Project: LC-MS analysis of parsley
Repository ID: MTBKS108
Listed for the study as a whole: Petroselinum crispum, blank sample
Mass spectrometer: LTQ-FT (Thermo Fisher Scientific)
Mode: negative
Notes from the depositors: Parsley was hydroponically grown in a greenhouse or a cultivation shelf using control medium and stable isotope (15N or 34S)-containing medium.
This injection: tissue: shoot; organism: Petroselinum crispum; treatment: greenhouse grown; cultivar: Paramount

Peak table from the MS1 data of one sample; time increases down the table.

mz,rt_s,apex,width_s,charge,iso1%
1413.4648,789,2.2e4,22,1,59
581.6201,789,2.1e4,17,-,-
145.8496,789,1.9e4,20,-,-
379.0830,789,1.9e4,32,-,-
404.0956,792,2.4e4,26,-,-
1071.3022,792,2.2e4,18,1,44
387.1088,794,2.7e4,18,-,-
681.2105,794,1.8e4,26,1,26
533.1365,796,2.5e4,15,-,-
1245.3851,799,5.6e4,13,2,94
207.0514,799,5.2e4,13,-,-
732.2079,799,3.6e4,17,2,52
1416.4439,799,3.0e4,11,2,100
829.2937,799,2.7e4,13,-,-
491.1259,799,2.3e4,15,-,-
773.2195,799,2.1e4,9,-,-
431.1048,799,2.1e4,19,-,-
768.2419,799,2.0e4,19,-,-
1241.9003,799,1.7e4,7,-,-
1233.3997,800,9.0e4,13,1,44
1074.3266,800,7.8e4,15,2,67
933.2933,800,7.3e4,13,1,45
903.2666,800,6.8e4,13,2,77
1061.3191,800,4.3e4,13,1,43
526.1832,800,3.5e4,19,-,-
581.5718,800,3.4e4,14,-,-
649.9893,800,3.0e4,19,-,-
480.4291,800,2.6e4,10,-,-
833.2408,800,2.4e4,11,-,-
613.8796,800,2.3e4,14,-,-
181.0722,800,2.3e4,11,-,-
690.6142,800,2.1e4,17,-,-
552.4955,800,2.0e4,19,-,-
1465.4348,800,1.9e4,12,-,-
1275.4126,800,1.8e4,8,-,-
566.1575,803,8.6e4,10,-,-
591.1778,803,6.7e4,10,1,23
781.2042,803,5.9e4,17,1,28
908.2715,803,5.0e4,10,-,-
1123.3147,803,4.3e4,17,1,31
579.1781,803,3.0e4,24,-,-
845.2771,803,2.6e4,14,-,-
581.5869,805,6.0e4,21,-,-
526.1991,805,5.9e4,23,-,-
781.1881,805,5.6e4,32,-,-
711.2196,805,5.5e4,10,1,22
650.0073,805,5.5e4,19,-,-
1053.3356,805,4.3e4,12,1,54
613.8964,805,4.1e4,21,-,-
439.0861,805,3.1e4,19,-,-
893.3023,805,1.9e4,15,-,-
503.1619,807,6.9e4,17,1,23
1379.4567,807,5.3e4,10,1,58
480.4420,807,4.2e4,21,-,-
736.6684,807,4.1e4,15,-,-
1104.9812,807,3.3e4,10,-,-
552.5070,807,3.3e4,23,-,-
984.2928,807,3.1e4,8,2,62
526.1913,807,3.1e4,23,-,-
442.0081,807,2.4e4,23,-,-
502.2811,807,2.2e4,17,-,-
399.1143,807,2.2e4,19,-,-
1004.5399,807,2.1e4,10,-,-
334.8552,807,2.0e4,11,-,-
920.8306,807,1.9e4,12,-,-
209.0671,807,1.9e4,11,-,-
1155.3517,807,1.9e4,12,2,155
409.2693,807,1.8e4,19,-,-
535.1885,807,1.8e4,8,-,-
533.1607,809,8.9e4,19,1,15
925.2430,809,5.1e4,13,1,39
690.6385,809,4.6e4,28,-,-
1267.3592,809,3.5e4,13,1,60
381.0461,809,2.7e4,11,-,-
920.8423,809,2.5e4,31,-,-
1227.7742,809,2.1e4,31,-,-
1447.4208,809,1.9e4,19,-,-
789.2915,809,1.8e4,17,-,-
517.4720,809,1.8e4,34,-,-
531.1567,811,5.8e4,23,1,20
1381.2344,811,4.1e4,25,-,-
1105.0019,811,3.4e4,29,-,-
850.0103,811,3.1e4,29,-,-
565.1618,811,2.6e4,23,-,-
1348.9355,811,2.1e4,45,-,-
518.8410,811,2.0e4,43,-,-
1354.0190,811,1.9e4,27,-,-
526.2063,813,7.4e4,17,-,-
843.1050,813,6.2e4,56,-,-
563.8394,813,3.6e4,53,-,-
373.1351,813,2.9e4,25,-,-
383.1123,813,2.8e4,17,1,34
846.0807,813,2.5e4,43,-,-
383.1267,813,2.3e4,15,1,26
610.5705,813,2.3e4,45,-,-
839.1696,813,2.2e4,34,-,-
518.4671,813,2.2e4,25,2,81
562.0768,813,2.2e4,41,-,-
510.9984,813,1.8e4,11,-,-
665.2138,815,8.9e4,19,1,28
605.1565,815,8.3e4,15,1,18
964.8359,815,5.5e4,71,-,-
614.7458,815,5.1e4,45,-,-
962.2547,815,5.1e4,71,-,-
750.2116,815,4.9e4,28,-,-
581.6117,815,4.9e4,15,-,-
517.7205,815,4.7e4,39,-,-
526.2210,815,4.6e4,11,-,-
959.6870,815,4.6e4,71,-,-
967.4315,815,4.1e4,58,-,-
480.4615,815,4.0e4,13,-,-
560.3250,815,3.8e4,31,-,-
748.6494,815,3.7e4,34,-,-
747.0940,815,3.6e4,38,-,-
613.9256,815,3.4e4,11,-,-
673.2260,815,3.2e4,39,-,-
677.0292,815,3.0e4,36,-,-
841.1325,815,2.9e4,34,-,-
674.4888,815,2.8e4,45,-,-
409.2824,815,2.7e4,11,-,-
520.7196,815,2.6e4,29,-,-
483.0763,815,2.6e4,45,-,-
480.4943,815,2.6e4,53,-,-
520.4684,815,2.4e4,40,2,61
481.1371,815,2.4e4,41,-,-
517.3481,815,2.2e4,23,-,-
615.7987,815,2.2e4,38,-,-
560.7617,815,2.2e4,23,-,-
671.9675,815,2.1e4,36,-,-
334.8673,815,2.0e4,13,-,-
845.0868,815,1.9e4,21,-,-
751.7802,815,1.8e4,27,-,-
518.3423,815,1.8e4,25,-,-
581.6032,817,6.3e4,13,-,-
526.2147,817,6.2e4,11,-,-
562.9568,817,5.3e4,49,-,-
650.0257,817,5.0e4,9,-,-
480.4571,817,4.6e4,13,-,-
561.1996,817,4.5e4,43,-,-
612.6509,817,4.4e4,34,-,-
613.9136,817,4.1e4,13,-,-
526.2296,817,3.9e4,15,-,-
1120.6235,817,3.5e4,67,-,-
1127.6508,817,3.1e4,65,-,-
480.4679,817,3.0e4,15,-,-
675.7566,817,2.9e4,38,-,-
383.1114,817,2.8e4,8,1,34
723.2185,817,2.4e4,13,-,-
520.3428,817,2.3e4,28,-,-
847.0780,817,2.2e4,34,-,-
289.0331,817,2.2e4,23,-,-
483.7264,817,2.0e4,28,-,-
611.6090,817,1.8e4,27,-,-
650.0156,820,6.8e4,23,-,-
480.4497,820,5.5e4,23,-,-
736.6793,820,4.9e4,28,-,-
179.0556,820,3.5e4,8,-,-
442.0140,820,3.4e4,26,-,-
1122.3724,820,3.1e4,65,-,-
409.2729,820,3.1e4,27,-,-
1124.1263,820,3.0e4,65,-,-
356.4637,820,2.9e4,23,-,-
381.0483,820,2.9e4,19,-,-
334.8605,820,2.8e4,27,-,-
425.0138,820,2.5e4,19,-,-
315.7256,820,2.3e4,21,-,-
1004.5540,820,2.2e4,39,-,-
519.2158,820,2.2e4,32,2,87
789.3033,820,2.2e4,19,-,-
1007.3284,820,2.1e4,23,1,53
1107.3087,820,1.9e4,19,-,-
516.9757,820,1.8e4,23,-,-
581.5947,821,7.5e4,26,-,-
613.9045,821,5.4e4,26,-,-
552.5158,821,4.3e4,27,-,-
637.2193,821,3.2e4,13,-,-
502.2888,821,2.5e4,26,-,-
356.4662,821,1.8e4,29,-,-
439.0764,824,5.7e4,40,-,-
612.1891,824,3.9e4,11,-,-
751.1901,824,3.8e4,13,-,-
486.1463,824,3.8e4,15,-,-
697.2393,824,3.0e4,10,-,-
828.2599,824,2.8e4,10,1,45
1093.3061,824,2.6e4,9,-,-
545.1720,824,2.0e4,12,-,-
179.0558,826,9.1e4,17,-,-
409.0755,826,3.4e4,9,-,-
863.2875,826,3.1e4,10,-,-
489.1824,828,7.1e4,14,-,-
209.0660,828,6.8e4,6,-,-
341.1091,828,5.4e4,14,-,-
439.0860,828,4.7e4,13,-,-
579.1413,828,2.1e4,8,-,-
690.6175,828,2.0e4,16,-,-
519.1931,828,1.8e4,10,-,-
387.1144,830,7.3e4,10,-,-
609.1882,830,6.8e4,12,1,22
799.2117,832,7.9e4,10,-,-
433.1197,832,4.8e4,10,-,-
